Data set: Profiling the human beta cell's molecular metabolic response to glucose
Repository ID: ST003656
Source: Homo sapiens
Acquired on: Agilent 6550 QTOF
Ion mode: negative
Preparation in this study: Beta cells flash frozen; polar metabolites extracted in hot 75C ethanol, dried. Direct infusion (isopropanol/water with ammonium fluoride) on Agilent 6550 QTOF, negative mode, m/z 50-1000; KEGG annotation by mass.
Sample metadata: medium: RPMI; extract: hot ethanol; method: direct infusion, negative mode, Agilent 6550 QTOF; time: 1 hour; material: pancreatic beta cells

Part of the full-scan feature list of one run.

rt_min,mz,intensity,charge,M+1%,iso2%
0.16,739.055,3.6e4,-,-,-
0.16,844.562,3.6e4,1,54,-
0.16,655.078,3.4e4,-,-,-
0.16,680.574,3.3e4,1,49,-
0.16,317.032,3.3e4,-,-,-
0.16,697.066,3.0e4,-,-,-
0.16,506.988,2.6e4,-,-,-
0.16,484.985,2.6e4,-,-,-
0.16,672.944,2.6e4,-,-,-
0.16,89.024,2.5e4,-,-,-
0.16,657.075,2.3e4,-,-,-
0.16,755.025,2.3e4,-,-,-
0.16,741.051,2.0e4,-,-,-
0.16,654.558,2.0e4,-,-,-
0.16,781.043,2.0e4,-,-,-
0.16,699.063,1.9e4,-,-,-
0.16,548.976,1.9e4,-,-,-
0.16,325.252,1.9e4,-,-,-
0.16,798.908,1.8e4,-,-,-
0.16,842.547,1.7e4,-,-,-
0.16,823.031,1.5e4,-,-,-
0.17,612.346,1.4e6,1,55,17
0.17,237.182,7.0e5,-,-,-
0.17,792.532,1.0e5,1,46,-
0.17,478.974,7.7e4,-,-,-
0.17,682.589,6.2e4,1,43,41
0.17,816.531,3.8e4,1,47,-
0.17,442.997,3.4e4,-,-,-
0.17,265.147,3.4e4,-,-,-
0.17,646.927,3.2e4,-,-,-
0.17,204.921,2.7e4,-,-,-
0.17,620.910,2.3e4,-,-,-
0.17,496.840,2.2e4,-,-,-
0.17,757.022,2.1e4,-,-,-
0.17,526.974,1.9e4,-,-,-
0.17,403.005,1.8e4,-,-,-
0.17,606.936,1.8e4,-,-,-
0.19,410.224,1.5e6,-,-,-
0.19,295.052,1.4e6,1,19,61
0.19,412.220,1.0e6,1,29,4
0.19,411.225,8.2e5,-,-,-
0.19,298.943,8.1e5,1,6,5
0.19,283.264,6.3e5,1,22,2
0.19,311.024,1.9e5,1,10,45
0.19,435.957,1.6e5,-,-,-
0.19,410.967,1.3e5,-,-,-
0.19,412.964,1.2e5,-,-,-
0.19,394.997,1.1e5,-,-,-
0.19,613.089,1.1e5,1,20,66
0.19,470.923,9.6e4,-,-,-
0.19,572.480,9.5e4,1,40,36
0.19,452.956,7.6e4,-,-,-
0.19,520.962,7.5e4,-,-,-
0.19,396.994,7.1e4,-,-,-
0.19,96.922,7.1e4,-,-,-
0.19,135.045,6.4e4,-,-,-
0.19,171.012,6.1e4,-,-,-
0.19,480.970,5.9e4,-,-,-
0.19,412.864,5.8e4,-,-,-
0.19,538.930,4.9e4,-,-,-
0.19,494.945,4.9e4,-,-,-
0.19,472.920,4.7e4,-,-,-
0.19,218.894,4.6e4,-,-,-
0.19,236.861,4.6e4,-,-,-
0.19,673.045,4.3e4,-,-,-
0.19,522.959,4.3e4,-,-,-
0.19,496.941,4.0e4,-,-,-
0.19,570.870,4.0e4,-,-,-
0.19,268.801,3.9e4,-,-,-
0.19,528.882,3.8e4,-,-,-
0.19,488.791,3.7e4,-,-,-
0.19,596.788,3.7e4,-,-,-
0.19,318.841,3.4e4,-,-,-
0.19,502.765,3.4e4,-,-,-
0.19,628.730,3.2e4,3,82,-
0.19,486.896,3.2e4,-,-,-
0.19,646.696,3.2e4,-,-,-
0.19,362.826,3.1e4,-,-,-
0.19,378.796,3.1e4,-,-,-
0.19,571.103,3.0e4,-,-,-
0.19,580.918,3.0e4,-,-,-
0.19,737.535,2.9e4,-,-,-
0.19,428.937,2.9e4,-,-,-
0.19,320.838,2.9e4,3,87,-
0.19,426.941,2.9e4,-,-,-
0.19,416.980,2.8e4,-,-,-
0.19,520.732,2.8e4,-,-,-
0.19,280.952,2.7e4,-,-,-
0.19,731.003,2.6e4,-,-,-
0.19,266.804,2.6e4,-,-,-
0.19,568.874,2.6e4,-,-,-
0.19,254.828,2.6e4,-,-,-
0.19,357.003,2.5e4,-,-,-
0.19,370.979,2.4e4,-,-,-
0.19,570.465,2.4e4,-,-,-
0.19,880.759,2.4e4,-,-,-
0.19,456.950,2.4e4,-,-,-
0.19,662.899,2.4e4,-,-,-
0.19,304.867,2.3e4,-,-,-
0.19,444.807,2.3e4,-,-,-
0.19,530.878,2.3e4,-,-,-
0.19,846.821,2.3e4,-,-,-
0.19,454.185,2.2e4,-,-,-
0.19,394.767,2.2e4,-,-,-
0.19,652.435,2.2e4,-,-,-
0.19,832.847,2.1e4,-,-,-
0.19,729.007,2.0e4,-,-,-
0.19,882.755,2.0e4,-,-,-
0.19,772.992,2.0e4,-,-,-
0.19,704.886,2.0e4,-,-,-
0.19,392.770,2.0e4,-,-,-
0.19,664.663,1.9e4,-,-,-
0.19,430.832,1.9e4,-,-,-
0.19,500.957,1.9e4,-,-,-
0.19,512.812,1.9e4,-,-,-
0.19,648.693,1.9e4,-,-,-
0.19,680.866,1.8e4,-,-,-
0.19,95.952,1.8e4,-,-,-
0.19,418.789,1.7e4,-,-,-
0.19,722.854,1.7e4,-,-,-
0.19,598.784,1.7e4,-,-,-
0.19,418.976,1.7e4,-,-,-
0.19,715.034,1.7e4,-,-,-
0.19,638.877,1.7e4,-,-,-
0.19,437.953,1.6e4,-,-,-
0.19,446.803,1.6e4,-,-,-
0.19,564.845,1.6e4,-,-,-
0.19,675.041,1.6e4,-,-,-
0.19,421.941,1.6e4,-,-,-
0.19,873.169,1.5e4,-,-,-
0.19,374.991,1.5e4,-,-,-
0.19,689.018,1.5e4,-,-,-
0.19,573.101,1.5e4,-,-,-
0.19,680.466,1.5e4,-,-,-
0.19,460.778,1.4e4,-,-,-
0.19,418.208,1.4e4,-,-,-
0.20,92.928,5.3e5,-,-,-
0.20,215.033,5.1e5,1,8,37
0.20,94.925,3.8e5,-,-,-
0.20,955.971,2.2e5,1,20,32
0.20,353.009,2.0e5,1,9,68
0.20,436.985,1.0e5,-,-,-
0.20,249.080,9.8e4,-,-,-
0.20,390.239,8.0e4,1,27,-
0.20,421.143,7.7e4,1,25,30
0.20,454.953,7.3e4,-,-,-
0.20,468.926,7.1e4,-,-,-
0.20,218.103,7.0e4,-,-,-
0.20,470.824,6.4e4,-,-,-
0.20,438.982,6.3e4,-,-,-
0.20,61.988,5.8e4,-,-,-
0.20,252.831,5.6e4,-,-,-
0.20,536.933,5.5e4,-,-,-
0.20,437.240,5.2e4,-,-,-
0.20,562.951,5.0e4,-,-,-
0.20,234.864,5.0e4,-,-,-
0.20,486.795,4.7e4,-,-,-
0.20,250.834,4.2e4,-,-,-
0.20,554.900,4.1e4,-,-,-
0.20,671.048,4.1e4,-,-,-
0.20,360.830,4.0e4,-,-,-
0.20,414.961,3.9e4,-,-,-
0.20,578.922,3.7e4,-,-,-
0.20,552.903,3.6e4,-,-,-
0.20,346.856,3.6e4,-,-,-
0.20,504.761,3.5e4,-,-,-
0.20,368.982,3.2e4,-,-,-
0.20,512.912,3.1e4,-,-,-
0.20,614.755,3.1e4,-,-,-
0.20,630.726,3.0e4,3,70,-
0.20,580.816,3.0e4,-,-,-
0.20,376.800,3.0e4,-,-,-
0.20,465.000,2.9e4,-,-,-
0.20,662.667,2.9e4,-,-,-
0.20,510.915,2.9e4,-,-,-
0.20,330.884,2.8e4,-,-,-
0.20,586.841,2.8e4,-,-,-
0.20,564.947,2.7e4,-,-,-
0.20,864.789,2.7e4,-,-,-
0.20,432.202,2.7e4,-,-,-
0.20,270.798,2.6e4,-,-,-
0.20,572.868,2.6e4,-,-,-
0.20,848.818,2.6e4,-,-,-
0.20,644.700,2.6e4,-,-,-
0.20,596.889,2.5e4,-,-,-
0.20,678.638,2.4e4,-,-,-
0.20,688.916,2.4e4,-,-,-
0.20,526.885,2.4e4,-,-,-
0.20,594.892,2.3e4,-,-,-
0.20,325.184,2.3e4,-,-,-
0.20,671.266,2.2e4,-,-,-
0.20,336.808,2.2e4,-,-,-
0.20,788.963,2.1e4,-,-,-
0.20,484.899,2.1e4,-,-,-
0.20,334.812,2.1e4,-,-,-
0.20,518.736,2.1e4,-,-,-
0.20,404.815,2.1e4,-,-,-
0.20,664.895,2.0e4,-,-,-
0.20,556.897,2.0e4,-,-,-
0.20,666.451,2.0e4,-,-,-
0.20,680.634,2.0e4,-,-,-
0.20,896.730,1.9e4,-,-,-
0.20,622.906,1.9e4,-,-,-
0.20,536.704,1.8e4,-,-,-
0.20,660.670,1.8e4,-,-,-
0.20,898.727,1.8e4,-,-,-
0.20,420.785,1.8e4,-,-,-
0.20,636.881,1.7e4,-,-,-
0.20,648.924,1.7e4,-,-,-
0.20,458.969,1.7e4,-,-,-
0.20,136.913,1.6e4,-,-,-
0.20,372.873,1.6e4,-,-,-
0.20,720.857,1.5e4,-,-,-
0.20,538.829,1.4e4,-,-,-
0.20,656.570,1.4e4,-,-,-
0.21,134.895,2.5e5,-,-,-
0.21,328.888,1.3e5,-,-,-
0.21,344.860,7.1e4,-,-,-
0.21,454.852,6.9e4,-,-,-
0.21,286.900,6.7e4,-,-,-
0.21,354.904,6.5e4,-,-,-
0.21,386.848,4.9e4,-,-,-
0.21,302.871,4.4e4,-,-,-
0.21,156.996,4.4e4,-,-,-
0.21,428.836,4.1e4,-,-,-
0.21,571.164,3.9e4,1,35,-
0.21,76.957,3.8e4,-,-,-
0.21,604.939,3.5e4,-,-,-
0.21,135.895,3.1e4,-,-,-
0.21,402.819,3.1e4,-,-,-
0.21,472.820,2.8e4,-,-,-
0.21,220.890,2.7e4,-,-,-
0.21,830.851,2.5e4,-,-,-
0.21,814.880,2.4e4,-,-,-
0.21,862.792,2.0e4,-,-,-
0.21,110.975,1.9e4,-,-,-
0.21,713.037,1.7e4,-,-,-
0.21,260.884,1.6e4,-,-,-
0.21,678.869,1.5e4,-,-,-
0.21,209.155,1.5e4,-,-,-
0.22,312.916,1.4e5,-,-,-
0.22,270.928,1.0e5,-,-,-
0.22,136.892,9.7e4,-,-,-
0.22,370.876,7.1e4,-,-,-
0.22,244.911,5.6e4,-,-,-
0.22,438.880,4.7e4,-,-,-
0.22,396.892,4.6e4,-,-,-
0.22,388.844,2.1e4,-,-,-
0.22,385.166,1.9e4,-,-,-
0.22,311.974,1.7e4,-,-,-
0.22,132.868,1.5e4,-,-,-
0.23,255.233,6.7e5,1,19,2
0.23,186.952,4.5e5,-,-,-
0.23,405.171,2.1e5,1,26,-
0.23,228.940,1.6e5,-,-,-
0.23,202.924,1.4e5,-,-,-
0.23,144.963,2.6e4,-,-,-
0.23,195.982,2.2e4,-,-,-
0.23,800.562,2.1e4,1,47,-
0.23,406.046,1.8e4,-,-,-
0.23,265.108,1.7e4,-,-,-
0.23,306.898,1.3e4,-,-,-
0.25,237.119,1.5e6,-,-,-
0.25,60.987,6.5e4,-,-,-
0.25,130.087,1.5e4,-,-,-
0.25,167.042,1.4e4,-,-,-
0.25,810.525,1.3e4,-,-,-
0.26,826.607,2.1e4,1,41,-
0.26,222.922,1.8e4,-,-,-
0.26,840.568,1.7e4,-,-,-
0.26,137.032,1.7e4,-,-,-
0.26,741.570,1.6e4,-,-,-
0.26,582.149,1.5e4,-,-,-
0.26,849.599,1.3e4,1,79,-
0.26,561.141,1.3e4,-,-,-
0.26,624.138,1.1e4,-,-,-
0.26,121.029,1.1e4,-,-,-
0.26,839.557,1.1e4,-,-,-
0.27,414.256,2.9e4,-,-,-
0.27,866.584,1.7e4,-,-,-
0.27,323.065,1.4e4,-,-,-
0.27,799.239,1.4e4,-,-,-
0.27,302.064,1.3e4,-,-,-
0.27,541.156,1.2e4,-,-,-
0.27,267.065,1.1e4,-,-,-
0.27,206.945,1.0e4,-,-,-
0.27,418.156,1.0e4,-,-,-
0.27,803.576,9.8e3,-,-,-
0.28,139.007,8.3e4,-,-,-
0.28,514.261,1.3e4,-,-,-
0.28,383.048,1.2e4,-,-,-
0.28,483.000,1.1e4,-,-,-
0.28,399.025,1.1e4,-,-,-
0.28,456.062,1.0e4,-,-,-
0.29,85.007,1.6e4,-,-,-
0.29,482.078,1.1e4,-,-,-
0.29,201.038,8.2e3,-,-,-
0.31,398.102,1.2e5,1,14,9
0.31,325.081,2.3e4,-,-,-
0.31,93.034,2.1e4,-,-,-
0.31,440.090,2.1e4,-,-,-
0.31,305.075,2.0e4,-,-,-
0.31,344.091,1.6e4,-,-,-
0.31,540.050,1.4e4,-,-,-
0.31,357.038,1.2e4,-,-,-
0.31,81.981,1.1e4,-,-,-
0.31,644.958,8.5e3,-,-,-
0.31,744.952,8.1e3,-,-,-
0.32,345.087,6.1e4,1,12,-
0.32,376.120,2.4e4,-,-,-
0.32,117.928,2.3e4,-,-,-
0.32,530.966,1.5e4,-,-,-
0.32,606.072,1.4e4,-,-,-
0.32,580.962,1.2e4,-,-,-
0.32,653.437,8.8e3,-,-,-
0.32,794.948,8.6e3,-,-,-
0.32,844.945,8.3e3,-,-,-
0.32,239.059,8.3e3,-,-,-
0.33,115.920,2.3e5,-,-,-
0.33,99.925,2.3e5,-,-,-
0.33,158.975,9.3e4,1,16,-
0.33,132.923,5.2e4,-,-,-
0.33,113.926,1.3e4,-,-,-
0.33,444.971,1.1e4,-,-,-
0.33,367.104,1.0e4,-,-,-
0.33,320.233,1.0e4,-,-,-
0.34,116.928,1.8e5,-,-,-
0.34,100.933,1.1e5,-,-,-
0.34,80.980,6.9e4,-,-,-
0.34,112.985,2.0e4,-,-,-
0.34,279.232,1.9e4,-,-,-
0.34,488.236,1.5e4,-,-,-
0.34,97.931,1.3e4,-,-,-
0.35,534.226,2.1e4,1,43,-
0.35,299.034,1.4e4,-,-,-
0.35,114.932,1.3e4,-,-,-
0.35,594.961,8.8e3,-,-,-
0.37,101.933,1.3e4,-,-,-
0.37,238.948,1.1e4,-,-,-
0.37,297.242,9.5e3,-,-,-
0.37,394.974,9.5e3,-,-,-
0.38,118.924,4.6e5,-,-,-
0.38,119.924,5.5e4,-,-,-
0.38,513.273,2.3e4,-,-,-
0.38,180.011,2.2e4,-,-,-
0.39,138.023,9.8e5,-,-,-
0.39,140.019,6.2e4,-,-,-
0.39,87.003,1.3e4,-,-,-
0.40,97.975,1.3e4,-,-,-
0.40,453.949,1.1e4,-,-,-
0.41,357.930,4.3e4,-,-,-
0.41,140.960,1.1e4,-,-,-
0.41,241.055,8.7e3,-,-,-
0.43,245.917,2.6e4,-,-,-
0.43,120.923,1.5e4,-,-,-
0.43,171.102,1.1e4,-,-,-
0.44,100.951,2.2e4,-,-,-
0.44,226.013,1.5e4,-,-,-
0.44,115.076,1.2e4,-,-,-
0.45,76.970,8.1e3,-,-,-
0.46,229.922,1.9e4,-,-,-
0.47,469.944,2.6e4,1,10,-
0.47,129.092,8.7e3,-,-,-
0.49,940.000,4.1e5,-,-,-
0.49,139.024,8.6e4,-,-,-
0.49,715.972,3.4e4,1,17,-
0.49,99.971,3.3e4,-,-,-
0.49,151.996,1.2e4,-,-,-
0.49,117.045,8.4e3,-,-,-
0.50,152.992,2.6e4,-,-,-
0.52,130.992,1.7e4,-,-,-
0.52,131.929,1.2e4,-,-,-
0.52,149.979,8.2e3,-,-,-
0.53,101.967,2.4e4,-,-,-
0.53,170.969,9.8e3,-,-,-
0.55,78.965,7.4e4,-,-,-
0.55,581.957,2.8e4,-,-,-
0.55,137.027,1.7e4,-,-,-
0.55,693.970,1.5e4,-,-,-
0.55,215.982,1.1e4,-,-,-
0.55,200.892,8.8e3,-,-,-
0.56,98.972,5.3e5,-,-,-
0.56,100.967,4.6e5,-,-,-
0.56,168.972,2.6e5,-,-,-
0.56,941.002,8.0e4,-,-,-
0.56,167.975,6.5e4,-,-,-
0.56,180.989,1.7e4,-,-,-
0.56,169.971,1.6e4,-,-,-
0.56,137.893,1.2e4,-,-,-
0.58,345.087,4.5e4,-,-,-
0.59,497.172,1.2e6,1,31,15
0.59,259.074,9.5e5,1,12,5
0.59,279.080,8.6e5,1,11,5
0.59,237.228,4.2e5,-,-,-
0.59,237.071,3.6e5,1,8,-
0.59,475.189,3.5e5,1,22,10
0.59,321.067,3.4e5,1,18,-
0.59,238.172,3.2e5,-,-,-
0.59,363.055,2.9e5,1,10,-
0.59,722.512,2.7e5,1,42,17
